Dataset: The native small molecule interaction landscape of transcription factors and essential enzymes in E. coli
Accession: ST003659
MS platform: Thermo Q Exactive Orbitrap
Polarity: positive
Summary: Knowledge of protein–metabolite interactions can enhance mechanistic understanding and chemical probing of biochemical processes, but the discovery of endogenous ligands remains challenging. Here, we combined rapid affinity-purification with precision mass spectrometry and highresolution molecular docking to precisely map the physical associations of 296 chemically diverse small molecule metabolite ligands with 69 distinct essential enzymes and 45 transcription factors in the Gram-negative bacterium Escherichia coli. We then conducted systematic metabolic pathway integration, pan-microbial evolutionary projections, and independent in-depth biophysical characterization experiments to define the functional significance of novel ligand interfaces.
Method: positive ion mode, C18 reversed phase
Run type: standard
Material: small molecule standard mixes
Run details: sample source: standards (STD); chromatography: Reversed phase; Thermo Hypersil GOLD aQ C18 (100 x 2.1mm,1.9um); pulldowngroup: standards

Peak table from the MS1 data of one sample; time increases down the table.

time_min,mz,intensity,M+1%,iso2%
0.14,397.845,3.4e5,-,-
0.15,267.896,6.5e5,5,-
0.15,381.801,4.9e5,10,9
0.15,302.905,2.5e5,-,-
0.17,191.972,2.4e6,-,-
0.17,295.892,7.8e5,5,3
0.17,281.912,7.5e5,8,-
0.17,296.899,5.1e5,6,7
0.17,281.887,4.9e5,-,-
0.17,178.964,4.7e5,-,-
0.17,258.902,4.4e5,-,-
0.17,205.988,4.4e5,-,-
0.17,363.790,4.2e5,7,9
0.17,158.974,4.0e5,-,-
0.17,173.962,4.0e5,-,-
0.17,192.972,2.5e5,16,-
0.19,264.873,7.1e6,5,3
0.19,282.884,4.7e6,5,5
0.19,224.927,1.9e6,2,9
0.19,246.862,1.8e6,5,3
0.19,178.946,1.2e6,3,4
0.19,208.883,1.1e6,-,-
0.19,262.878,9.0e5,-,-
0.19,196.957,7.1e5,-,-
0.19,238.943,6.8e5,-,-
0.19,352.847,6.4e5,8,9
0.19,318.792,6.3e5,7,8
0.19,280.888,6.2e5,-,-
0.19,263.876,6.0e5,-,-
0.19,160.953,5.6e5,-,-
0.19,324.876,5.1e5,8,-
0.19,190.873,4.6e5,-,-
0.19,218.868,4.6e5,18,-
0.19,336.803,4.5e5,9,16
0.19,236.878,4.1e5,-,-
0.19,191.000,3.9e5,-,-
0.19,349.811,3.8e5,11,13
0.19,252.922,3.6e5,-,-
0.19,334.836,3.6e5,-,-
0.19,278.888,3.5e5,13,-
0.19,180.888,3.3e5,-,-
0.19,176.985,3.3e5,-,-
0.19,197.891,3.3e5,-,-
0.19,309.908,3.0e5,-,-
0.19,452.772,2.7e5,12,12
0.19,254.889,2.5e5,-,-
0.19,400.801,2.4e5,14,-
0.20,226.894,4.6e5,-,-
0.22,272.855,3.3e5,-,-
0.44,182.903,2.4e6,-,-
0.44,248.901,9.4e5,-,-
0.44,181.903,3.6e5,-,-
0.46,267.039,1.2e6,-,-
0.46,217.105,4.6e5,-,-
0.47,283.011,4.5e6,8,7
0.47,367.121,4.0e6,-,-
0.47,205.068,3.0e6,-,-
0.47,241.130,2.7e6,11,-
0.47,445.064,2.6e6,17,9
0.47,365.106,2.4e6,-,-
0.47,212.103,2.2e6,-,-
0.47,272.982,2.1e6,-,-
0.47,435.035,2.1e6,-,-
0.47,280.996,1.2e6,-,-
0.47,443.048,1.1e6,-,-
0.47,253.050,1.0e6,-,-
0.47,381.100,1.0e6,-,-
0.47,255.016,9.6e5,-,-
0.47,419.085,9.4e5,-,-
0.47,363.004,8.6e5,-,-
0.47,369.097,7.2e5,-,-
0.47,170.092,6.5e5,-,-
0.47,437.033,6.2e5,-,-
0.47,274.979,6.1e5,-,-
0.47,278.009,6.0e5,-,-
0.47,270.967,4.0e5,-,-
0.47,282.003,3.3e5,-,-
0.47,281.016,3.0e5,-,-
0.47,230.962,2.8e5,-,-
0.49,265.001,2.2e6,-,-
0.49,413.038,1.6e6,14,-
0.49,397.043,1.3e6,27,-
0.49,399.058,8.1e5,-,-
0.49,297.027,6.4e5,-,-
0.49,360.150,4.5e5,-,-
0.49,237.006,3.9e5,-,-
0.49,291.072,3.5e5,-,-
0.49,253.001,2.6e5,-,-
0.51,315.019,4.2e6,-,-
0.51,377.978,4.0e5,-,-
0.52,217.130,3.2e7,9,-
0.52,385.007,2.8e6,15,16
0.52,273.962,2.7e6,5,9
0.52,324.059,2.7e6,10,-
0.52,264.968,2.6e6,-,-
0.52,316.981,1.3e6,-,-
0.52,301.957,1.3e6,5,9
0.52,348.997,9.7e5,-,-
0.52,287.020,5.9e5,-,-
0.52,223.944,5.3e5,-,-
